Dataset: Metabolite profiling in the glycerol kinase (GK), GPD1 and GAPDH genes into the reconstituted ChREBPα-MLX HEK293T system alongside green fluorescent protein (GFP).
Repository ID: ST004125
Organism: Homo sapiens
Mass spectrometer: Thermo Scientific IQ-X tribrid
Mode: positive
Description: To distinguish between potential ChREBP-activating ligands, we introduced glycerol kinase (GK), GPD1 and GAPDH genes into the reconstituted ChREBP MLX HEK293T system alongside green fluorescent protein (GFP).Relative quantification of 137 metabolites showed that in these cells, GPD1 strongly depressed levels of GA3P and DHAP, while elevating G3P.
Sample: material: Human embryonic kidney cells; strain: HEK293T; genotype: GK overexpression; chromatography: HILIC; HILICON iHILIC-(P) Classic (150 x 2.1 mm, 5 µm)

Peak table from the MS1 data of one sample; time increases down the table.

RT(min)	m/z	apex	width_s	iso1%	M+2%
7.14	88.112	2.8e5	18	-	-
7.14	173.092	2.4e5	18	-	-
7.14	203.053	2.2e5	9	-	-
7.14	288.167	2.0e5	8	-	-
7.14	218.114	2.0e5	15	-	-
7.14	100.112	1.9e5	18	-	-
7.14	199.624	1.6e5	11	-	-
7.14	273.108	1.1e5	11	-	-
7.14	539.330	1.0e5	9	30	-
7.14	270.169	1.0e5	9	-	-
7.14	260.124	8.2e4	9	-	-
7.14	407.077	7.6e4	8	-	-
7.14	174.088	7.5e4	11	-	-
7.14	320.092	6.9e4	12	-	-
7.14	226.181	6.3e4	11	-	-
7.14	276.156	6.2e4	6	-	-
7.14	306.077	6.0e4	11	-	-
7.14	330.074	5.7e4	9	-	-
7.14	398.240	5.6e4	11	-	-
7.14	273.054	5.6e4	6	-	-
7.14	310.087	5.5e4	15	-	-
7.14	280.097	5.5e4	15	-	-
7.14	328.037	5.2e4	6	-	-
7.14	228.627	5.1e4	6	-	-
7.14	123.079	4.7e4	12	-	-
7.14	122.081	4.7e4	11	-	-
7.14	232.041	4.0e4	6	-	-
7.14	316.151	3.9e4	12	-	-
7.14	123.964	3.9e4	11	-	-
7.14	244.166	3.5e4	6	-	-
7.14	374.240	3.5e4	8	-	-
7.14	334.082	3.4e4	19	-	-
7.14	421.174	3.3e4	9	-	-
7.14	142.086	3.2e4	14	-	-
7.14	179.064	3.1e4	9	-	-
7.14	360.141	3.1e4	6	-	-
7.14	188.128	3.0e4	8	-	-
7.16	291.119	5.0e5	11	12	-
7.16	290.081	4.3e5	8	10	-
7.16	177.069	3.6e5	8	-	-
